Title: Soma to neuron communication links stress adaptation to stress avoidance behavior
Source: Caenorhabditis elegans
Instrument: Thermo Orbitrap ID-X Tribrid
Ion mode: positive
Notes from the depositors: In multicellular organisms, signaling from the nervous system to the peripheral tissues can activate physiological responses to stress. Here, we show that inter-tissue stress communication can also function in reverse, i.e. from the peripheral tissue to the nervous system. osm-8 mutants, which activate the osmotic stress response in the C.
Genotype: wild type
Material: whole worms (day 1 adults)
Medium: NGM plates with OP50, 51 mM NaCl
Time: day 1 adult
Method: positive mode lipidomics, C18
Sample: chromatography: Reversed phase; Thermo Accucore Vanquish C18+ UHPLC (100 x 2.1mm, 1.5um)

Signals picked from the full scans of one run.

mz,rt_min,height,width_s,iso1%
330.3365,3.84,3.0e5,6,-
688.4548,3.84,2.9e5,14,-
672.5254,3.84,2.8e5,14,-
816.5012,3.84,2.0e5,43,-
890.5399,3.84,1.9e5,23,-
712.4546,3.87,8.2e5,9,49
407.2554,3.87,5.2e5,6,-
704.4493,3.87,3.9e5,9,-
354.3366,3.87,3.5e5,11,-
482.4311,3.87,3.5e5,6,-
519.8271,3.87,2.9e5,6,-
470.3239,3.87,2.7e5,6,-
299.2580,3.87,2.6e5,8,-
594.3761,3.87,2.5e5,11,-
356.3522,3.87,2.0e5,14,-
730.4655,3.87,2.0e5,11,-
881.5594,3.87,2.0e5,9,117
592.7146,3.87,2.0e5,14,90
454.3889,3.89,8.1e5,8,35
856.5330,3.89,5.6e5,55,57
674.4393,3.89,4.9e5,15,35
796.9872,3.89,4.0e5,6,97
535.3442,3.89,3.9e5,11,65
938.5765,3.89,3.6e5,12,128
628.4993,3.89,3.1e5,26,-
1070.6818,3.89,3.0e5,5,-
300.2896,3.89,2.4e5,6,-
423.3831,3.89,1.9e5,49,-
854.0027,3.92,3.8e5,12,90
888.5670,3.92,3.4e5,15,108
794.4968,3.92,3.1e5,21,58
444.4045,3.92,2.5e5,11,-
626.0533,3.92,2.4e5,11,113
826.5229,3.92,2.0e5,36,57
714.4714,3.94,5.6e5,17,32
876.5392,3.94,5.6e5,38,53
803.9947,3.94,3.6e5,9,79
828.5385,3.94,3.1e5,32,-
1071.2064,3.94,2.7e5,9,-
714.1388,3.94,2.0e5,11,-
676.4180,3.97,6.2e5,11,36
657.7565,3.97,4.9e5,6,111
986.1314,3.97,3.9e5,6,143
832.5120,3.97,3.9e5,11,46
584.4731,3.97,3.7e5,17,41
436.3896,3.97,3.4e5,6,-
371.1011,3.97,2.6e5,6,-
256.2634,3.97,2.2e5,90,-
764.4865,3.97,1.9e5,8,-
814.5013,3.97,1.9e5,8,-
326.3053,3.99,1.4e6,8,23
546.3527,3.99,4.7e5,6,-
423.4308,3.99,4.4e5,6,-
554.1758,3.99,3.5e5,6,-
678.4346,3.99,2.9e5,9,-
512.4672,3.99,2.6e5,6,-
454.3678,3.99,2.5e5,6,-
821.5157,3.99,1.9e5,24,-
508.3394,4.02,8.2e5,6,-
540.4468,4.02,4.7e5,15,23
632.3918,4.02,3.9e5,8,-
622.4079,4.02,3.1e5,9,43
878.5536,4.02,2.8e5,53,57
452.3134,4.04,1.2e6,6,-
852.5380,4.04,9.8e5,33,57
353.3413,4.04,5.1e5,52,-
424.4260,4.04,1.9e5,8,-
726.4702,4.07,1.6e6,8,41
347.2944,4.07,3.5e5,8,-
820.5125,4.07,3.5e5,24,-
476.3197,4.07,3.2e5,12,-
476.5695,4.07,2.2e5,18,-
476.0679,4.07,2.1e5,11,-
523.3239,4.10,2.3e6,8,26
331.2056,4.10,1.8e6,8,25
559.3951,4.10,1.5e6,8,37
453.3184,4.10,1.4e6,8,18
448.3631,4.10,1.3e6,6,26
951.1288,4.10,1.0e6,17,111
413.3261,4.10,8.9e5,6,27
454.3296,4.10,8.9e5,6,-
588.4469,4.10,8.6e5,8,34
501.3422,4.10,7.2e5,8,-
634.4218,4.10,6.8e5,11,111
431.3366,4.10,6.3e5,6,-
1069.6814,4.10,6.1e5,8,67
441.3209,4.10,5.9e5,8,-
496.4206,4.10,4.0e5,44,25
814.5228,4.10,4.0e5,20,42
384.3472,4.10,3.8e5,8,-
476.3944,4.10,3.7e5,6,-
544.3844,4.10,3.0e5,6,-
602.4627,4.10,2.8e5,6,-
440.4097,4.10,2.1e5,17,-
560.4154,4.10,2.0e5,6,-
578.0393,4.12,1.1e6,15,108
504.3061,4.12,6.2e5,6,-
442.3890,4.12,5.3e5,6,-
433.7813,4.12,2.5e5,6,-
535.8458,4.12,2.2e5,6,-
700.4545,4.15,1.3e6,8,42
1133.7206,4.15,5.1e5,6,70
728.4861,4.15,5.0e5,9,39
567.3639,4.15,4.3e5,8,64
522.3915,4.15,4.2e5,6,-
676.4543,4.15,3.7e5,12,43
452.3944,4.15,3.5e5,49,-
454.4000,4.15,3.2e5,6,-
831.5212,4.15,2.4e5,43,-
840.5167,4.17,2.1e6,9,56
900.5342,4.17,1.1e6,8,51
508.3395,4.17,8.4e5,6,-
509.3440,4.17,4.7e5,9,-
411.3580,4.17,3.9e5,6,-
450.7708,4.17,3.5e5,8,-
862.5037,4.17,2.3e5,21,53
880.5089,4.20,4.3e5,9,47
314.3053,4.20,3.1e5,8,-
1080.6678,4.20,2.9e5,12,-
846.5493,4.20,2.7e5,24,-
504.3894,4.20,2.2e5,11,-
478.3288,4.22,3.7e5,6,-
408.3682,4.22,2.0e5,53,-
480.4158,4.25,4.3e5,8,-
872.5626,4.25,3.6e5,76,57
434.0321,4.25,2.2e5,14,-
538.3866,4.27,9.2e5,8,35
521.6571,4.27,7.3e5,6,100
832.5334,4.27,2.2e5,65,49
415.3205,4.27,2.2e5,8,-
834.5279,4.30,9.5e5,26,53
331.2056,4.30,2.9e5,6,-
606.3757,4.30,2.3e5,11,-
1080.1657,4.30,2.2e5,17,74
939.0780,4.30,1.9e5,8,-
796.5119,4.32,5.9e5,15,53
816.5182,4.32,4.6e5,14,61
752.1493,4.32,3.1e5,6,117
398.3992,4.32,3.0e5,8,-
1127.7213,4.32,2.5e5,6,93
664.0639,4.32,1.9e5,6,89
995.5924,4.32,1.9e5,15,146
840.5384,4.35,3.9e5,47,43
830.5545,4.35,3.1e5,18,55
608.3920,4.35,2.6e5,6,-
688.4551,4.35,2.6e5,11,-
1030.6594,4.35,2.1e5,17,62
399.3105,4.37,1.0e6,8,26
654.3320,4.37,3.9e5,8,-
945.5844,4.37,2.2e5,12,105
861.5466,4.40,9.3e5,21,-
510.3917,4.40,7.9e5,6,31
444.3684,4.40,4.7e5,8,-
421.2921,4.40,2.3e5,6,-
496.3398,4.42,1.1e6,6,-
468.4046,4.42,2.9e5,8,-
814.5590,4.42,2.3e5,21,46
355.2267,4.45,3.5e5,6,-
822.5283,4.45,3.4e5,30,51
874.5799,4.45,2.1e5,20,52
860.5432,4.48,1.6e6,23,-
766.5016,4.48,6.8e5,9,45
885.5679,4.48,2.5e5,35,-
836.5433,4.50,2.0e6,30,55
488.3111,4.50,8.1e5,8,-
646.4074,4.50,3.6e5,8,45
510.4362,4.50,2.2e5,6,-
492.3445,4.53,3.3e5,6,-
856.5686,4.53,2.2e5,59,49
740.4859,4.55,6.2e5,8,40
784.5122,4.55,3.4e5,20,59
792.5186,4.55,2.1e5,15,38
326.3054,4.55,1.9e5,6,-
496.3397,4.58,1.6e6,6,26
842.5328,4.58,1.5e6,36,58
490.3268,4.58,7.2e5,6,-
340.3209,4.58,4.9e5,6,-
1092.7181,4.58,4.5e5,12,141
444.3683,4.58,3.9e5,8,-
546.8628,4.58,3.1e5,8,86
547.1135,4.58,2.6e5,24,-
1352.8595,4.58,2.3e5,6,87
1008.1446,4.60,1.4e6,8,122
382.3679,4.60,1.4e6,6,19
399.3104,4.60,1.0e6,8,26
672.4326,4.60,9.0e5,8,34
854.5539,4.60,7.4e5,15,47
673.1010,4.60,5.4e5,9,-
818.5544,4.60,5.1e5,12,43
810.5277,4.60,4.5e5,23,46
676.9334,4.60,4.2e5,8,70
728.8143,4.60,4.2e5,18,137
421.2923,4.60,3.4e5,6,-
504.8267,4.60,3.3e5,6,-
846.5662,4.60,3.2e5,6,43
564.4021,4.63,6.3e5,8,34
504.5759,4.63,2.3e5,18,-
742.5019,4.63,2.3e5,9,49
870.5488,4.65,1.3e6,67,50
474.3135,4.65,1.2e6,8,30
519.3709,4.65,8.9e5,6,32
561.4179,4.65,4.0e5,6,33
532.3661,4.65,3.7e5,8,30
491.3399,4.65,2.8e5,8,-
385.2373,4.65,2.4e5,6,-
496.2948,4.65,2.0e5,6,-
902.3941,4.68,8.7e5,8,69
628.1946,4.68,3.6e5,8,45
813.5471,4.68,2.7e5,26,-
885.3669,4.68,2.6e5,8,-
930.4253,4.68,2.1e5,8,-
802.5595,4.70,3.1e5,23,64
456.4046,4.73,5.8e5,8,-
672.7667,4.75,1.1e6,8,-
505.0776,4.75,2.3e5,14,-
786.5281,4.75,2.0e5,53,54
818.5330,4.78,1.3e6,12,53
780.5172,4.78,7.3e5,12,48
457.2868,4.78,3.4e5,6,-
823.5682,4.78,2.1e5,21,-
923.5709,4.80,2.0e6,6,100
798.5279,4.80,1.3e6,12,47
616.0498,4.80,7.2e5,8,94
782.5329,4.80,3.4e5,70,-
1352.8609,4.80,2.6e5,6,92
840.5164,4.83,5.7e5,14,53
676.9334,4.83,5.2e5,8,73
708.9531,4.83,4.9e5,6,64
816.5745,4.83,4.8e5,23,-
630.4124,4.83,2.2e5,6,-
1183.7128,4.86,8.0e5,8,65
592.3598,4.86,7.3e5,6,72
832.5698,4.86,6.0e5,14,46
406.2434,4.86,5.7e5,138,-
328.3210,4.86,5.4e5,6,-
380.2278,4.86,4.4e5,166,-
295.1151,4.86,3.5e5,17,-
397.1832,4.86,3.0e5,15,-
329.1569,4.86,3.0e5,18,-
339.1414,4.86,2.9e5,15,-
820.5125,4.86,2.8e5,9,43
381.1884,4.86,2.5e5,20,-
450.2696,4.86,2.4e5,169,-
476.2852,4.86,2.4e5,312,-
353.1570,4.86,2.3e5,15,-
297.1306,4.86,2.3e5,11,-
864.5146,4.86,2.1e5,11,62
454.2646,4.86,2.0e5,29,-
443.2251,4.86,2.0e5,21,-
376.1966,4.86,2.0e5,99,-
762.5284,4.86,1.8e5,12,53
449.3374,4.88,3.7e5,15,34
385.1833,4.88,3.7e5,17,-
341.1570,4.88,3.4e5,18,-
441.2095,4.88,2.7e5,18,-
399.1988,4.88,2.6e5,15,-
383.1676,4.88,2.5e5,18,-
858.5495,4.88,2.5e5,17,46
357.1520,4.88,2.4e5,12,-
311.1463,4.88,2.3e5,32,-
323.1464,4.88,2.3e5,24,-
369.1519,4.88,2.3e5,14,-
368.2278,4.88,2.2e5,46,-
425.2145,4.88,2.2e5,20,-
345.1519,4.88,2.2e5,14,-
403.1938,4.88,2.1e5,14,-
455.2251,4.88,2.0e5,17,-
327.1413,4.88,1.9e5,46,-
415.1938,4.88,1.9e5,14,-
521.2906,4.91,9.6e5,8,32
320.2067,4.91,3.2e5,318,-
367.1727,4.91,2.2e5,43,-
803.5430,4.91,2.1e5,20,-
379.3182,4.93,1.3e6,8,23
279.3046,4.93,8.7e5,6,19
402.3941,4.93,7.1e5,8,33
357.3363,4.93,6.9e5,8,-
552.4024,4.93,6.2e5,8,-
339.3257,4.93,4.2e5,6,-
297.3152,4.93,3.9e5,6,-
413.3049,4.93,2.0e5,6,-
407.3631,4.93,2.0e5,9,-
862.5591,4.96,9.9e5,27,62
295.2995,4.96,5.8e5,8,-
395.3882,4.96,2.7e5,55,28
355.3207,4.96,2.5e5,6,-
455.3344,4.96,2.4e5,6,-
400.3784,4.96,2.4e5,6,-
1087.6755,4.96,2.0e5,12,71
360.2321,4.98,1.0e6,6,29
284.2947,4.98,5.7e5,8,-
774.5277,4.98,2.8e5,46,47
817.5782,4.98,2.2e5,21,-
364.1966,4.98,2.0e5,94,-
432.3318,5.01,4.2e5,61,-
480.3448,5.03,1.3e6,8,26
412.4148,5.03,3.7e5,8,-
830.5165,5.03,2.9e5,20,-
800.5436,5.06,6.2e5,23,49
392.2643,5.06,3.2e5,135,-
464.2853,5.06,3.1e5,135,-
790.5224,5.06,2.7e5,12,45
458.3263,5.06,2.5e5,6,-
466.3009,5.06,2.1e5,125,-
420.2591,5.08,5.1e5,295,-
510.3552,5.11,2.4e6,8,26
814.5592,5.11,9.7e5,27,51
399.3256,5.11,3.8e5,8,-
482.3603,5.13,8.5e5,6,31
806.5335,5.13,7.1e5,9,59
334.2224,5.13,4.0e5,163,-
492.4046,5.13,2.4e5,53,-
824.5434,5.16,1.8e6,9,53
776.5434,5.16,4.8e5,14,43
710.4753,5.16,3.2e5,9,41
280.1623,5.16,2.4e5,64,-
716.4007,5.19,8.0e5,9,52
744.4320,5.19,7.5e5,9,57
757.4268,5.19,3.1e5,9,49
482.4313,5.19,2.9e5,6,-
823.2070,5.19,2.0e5,23,170
355.2842,5.21,8.0e5,8,21
767.1591,5.21,7.0e5,8,70
1149.7335,5.21,5.3e5,9,95
884.5644,5.21,4.2e5,62,-
377.2661,5.21,3.1e5,8,-
1151.2382,5.21,2.8e5,9,-
360.2017,5.21,2.2e5,319,-
575.8720,5.21,2.2e5,14,41
1234.3072,5.21,1.9e5,11,110
617.9079,5.21,1.9e5,29,-
844.5486,5.24,8.0e5,35,50
796.5486,5.24,4.2e5,36,56
861.5464,5.24,4.1e5,11,-
400.3420,5.24,3.6e5,9,-
512.3943,5.24,3.0e5,8,-
864.5736,5.24,2.6e5,52,52
470.4202,5.26,4.1e5,8,-
772.4908,5.29,6.1e5,9,43
448.2904,5.29,4.0e5,255,-
748.4907,5.29,3.3e5,14,53
540.4984,5.31,1.3e6,6,39
368.4249,5.31,2.0e5,14,-
412.3784,5.34,8.7e5,6,20
408.2591,5.34,4.5e5,137,-
778.5223,5.34,1.9e5,23,-
824.5222,5.36,7.3e5,8,58
350.2173,5.36,4.6e5,161,-
819.0242,5.36,2.4e5,14,-
406.2798,5.36,2.2e5,125,-
294.1911,5.36,1.9e5,109,-
346.2223,5.39,5.5e5,316,-
575.3704,5.39,2.2e5,8,-
766.5017,5.39,1.9e5,8,-
1150.2354,5.41,6.7e5,8,-
766.8247,5.41,4.8e5,8,-
575.6214,5.41,3.2e5,8,-
1065.1601,5.44,6.8e5,9,122
812.5436,5.44,5.7e5,17,-
710.4430,5.44,3.6e5,8,190
794.5327,5.44,3.1e5,15,56
464.3732,5.44,2.3e5,46,29
533.3341,5.44,2.2e5,6,-
357.2999,5.46,1.7e6,8,26
279.1590,5.46,1.4e6,65,-
588.4469,5.46,1.3e6,8,36
478.3889,5.46,9.0e5,64,34
379.2818,5.46,7.8e5,8,-
593.4023,5.46,6.3e5,8,30
402.3577,5.46,5.7e5,6,25
616.4782,5.46,4.8e5,6,41
758.5325,5.46,2.0e5,35,-
629.4733,5.46,1.9e5,8,-
820.5485,5.49,2.0e6,11,49
822.5644,5.49,1.3e6,11,46
788.5519,5.49,6.8e5,8,52
820.4889,5.49,5.1e5,8,53
861.5453,5.49,3.3e5,9,-
793.5062,5.49,3.1e5,8,-
786.5067,5.51,1.4e6,9,50
383.3308,5.51,4.0e5,9,32
772.5121,5.51,3.1e5,9,47
566.4179,5.51,2.6e5,8,-
988.6567,5.51,2.5e5,6,-
756.5030,5.54,3.0e5,6,-
371.3884,5.54,2.0e5,6,-
802.5591,5.56,1.4e6,17,50
746.4753,5.56,2.3e5,6,-
832.5117,5.59,5.4e5,6,-
378.2485,5.59,2.2e5,134,-
642.4646,5.59,2.1e5,6,-
490.3009,5.59,1.9e5,170,-
416.3733,5.62,2.3e6,8,30
393.2975,5.62,1.1e6,8,27
259.1903,5.62,6.9e5,8,-
390.2486,5.62,4.7e5,167,-
388.3421,5.62,3.4e5,9,22
818.5229,5.62,3.3e5,8,92
458.4203,5.62,3.2e5,8,-
414.3577,5.62,1.9e5,11,-
